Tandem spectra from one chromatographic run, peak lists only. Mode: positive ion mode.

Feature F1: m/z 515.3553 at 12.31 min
m=158.965;h=18 m=162.999;h=9 m=175.033;h=10 m=180.949;h=9 m=225.156;h=9 m=226.956;h=9 m=228.972;h=9 m=243.940;h=11 m=245.040;h=9 m=256.269;h=9 m=270.133;h=11 m=283.263;h=12 m=300.990;h=9 m=387.217;h=9 m=472.304;h=9 m=479.272;h=10 m=513.407;h=15 m=515.354;h=100

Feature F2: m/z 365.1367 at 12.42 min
m=90.975;h=64 m=138.903;h=39 m=161.013;h=76 m=170.083;h=64 m=183.183;h=78 m=184.989;h=64 m=201.128;h=73 m=238.253;h=69 m=251.204;h=66 m=288.194;h=39 m=297.972;h=100 m=305.180;h=64 m=306.170;h=87 m=324.320;h=87 m=347.220;h=61 m=349.171;h=46 m=349.308;h=54 m=365.139;h=94

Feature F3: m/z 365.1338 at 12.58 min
m=90.976;h=100 m=151.157;h=44 m=158.961;h=37 m=161.020;h=50 m=164.990;h=52 m=179.029;h=37 m=179.962;h=37 m=183.179;h=35 m=183.206;h=45 m=190.153;h=28 m=248.244;h=34 m=257.193;h=47 m=324.363;h=46 m=331.263;h=38 m=349.314;h=37 m=363.159;h=73 m=363.325;h=28 m=363.356;h=46

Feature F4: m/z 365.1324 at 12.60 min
m=85.099;h=30 m=90.976;h=48 m=162.050;h=51 m=183.186;h=34 m=184.888;h=100 m=309.120;h=52 m=317.208;h=63 m=324.329;h=61 m=325.310;h=41 m=338.339;h=59 m=348.161;h=59 m=349.353;h=34 m=351.426;h=37 m=363.281;h=46

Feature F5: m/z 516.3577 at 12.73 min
m=76.943;h=65 m=98.072;h=57 m=107.970;h=56 m=123.116;h=55 m=165.215;h=62 m=226.951;h=79 m=227.955;h=47 m=229.000;h=54 m=311.873;h=57 m=312.033;h=53 m=313.184;h=53 m=323.244;h=59 m=365.140;h=50 m=389.310;h=51 m=452.202;h=54 m=513.413;h=51 m=513.515;h=87 m=516.358;h=100

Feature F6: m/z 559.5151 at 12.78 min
m=90.981;h=22 m=91.052;h=16 m=117.095;h=19 m=158.964;h=27 m=216.922;h=35 m=218.920;h=23 m=226.871;h=16 m=226.949;h=16 m=256.162;h=18 m=353.238;h=19 m=457.510;h=17 m=469.321;h=19 m=515.317;h=20 m=516.320;h=18 m=519.406;h=17 m=557.404;h=21 m=557.436;h=46 m=559.517;h=100

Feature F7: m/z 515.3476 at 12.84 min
m=91.051;h=19 m=133.976;h=17 m=135.122;h=16 m=150.999;h=19 m=175.953;h=24 m=176.064;h=18 m=189.147;h=25 m=255.266;h=16 m=256.258;h=19 m=260.957;h=19 m=283.260;h=50 m=287.145;h=19 m=309.183;h=16 m=469.301;h=18 m=512.495;h=24 m=513.003;h=17 m=513.407;h=42 m=515.349;h=100

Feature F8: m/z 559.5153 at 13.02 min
m=107.965;h=17 m=158.959;h=15 m=162.048;h=14 m=205.124;h=15 m=226.880;h=13 m=281.296;h=14 m=283.266;h=14 m=288.945;h=13 m=299.843;h=14 m=311.285;h=17 m=313.120;h=14 m=346.876;h=14 m=399.228;h=15 m=437.658;h=14 m=515.321;h=20 m=557.434;h=16 m=557.483;h=22 m=559.510;h=100

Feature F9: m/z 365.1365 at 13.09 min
m=90.978;h=100 m=126.971;h=62 m=135.001;h=46 m=142.159;h=51 m=158.966;h=75 m=163.053;h=57 m=184.908;h=52 m=185.901;h=40 m=199.131;h=55 m=211.081;h=56 m=312.259;h=61 m=363.190;h=49 m=365.140;h=36

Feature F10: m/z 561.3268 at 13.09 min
m=90.980;h=15 m=135.001;h=14 m=195.000;h=13 m=204.909;h=13 m=207.071;h=13 m=226.951;h=15 m=310.317;h=17 m=357.142;h=15 m=385.777;h=20 m=425.351;h=15 m=458.272;h=15 m=513.367;h=14 m=515.323;h=15 m=558.525;h=15 m=559.380;h=96 m=559.456;h=18 m=559.516;h=100 m=561.328;h=59

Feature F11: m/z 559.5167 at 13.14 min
m=107.966;h=17 m=169.044;h=18 m=178.118;h=19 m=184.886;h=16 m=210.054;h=18 m=213.099;h=20 m=216.916;h=22 m=226.951;h=55 m=234.046;h=19 m=279.280;h=17 m=285.981;h=18 m=300.219;h=17 m=337.282;h=17 m=357.146;h=19 m=515.313;h=24 m=547.359;h=16 m=557.437;h=34 m=559.512;h=100

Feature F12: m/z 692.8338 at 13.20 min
m=82.942;h=23 m=90.977;h=21 m=106.952;h=17 m=158.964;h=33 m=183.012;h=18 m=216.791;h=18 m=216.921;h=86 m=218.922;h=19 m=226.950;h=100 m=283.334;h=19 m=302.217;h=18 m=336.930;h=34 m=352.898;h=38 m=383.344;h=24 m=385.210;h=18 m=404.912;h=25 m=551.490;h=27 m=689.432;h=26

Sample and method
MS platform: maXis
Run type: blank
Dataset: CF Strains Todd Hewitt Agar
Accession: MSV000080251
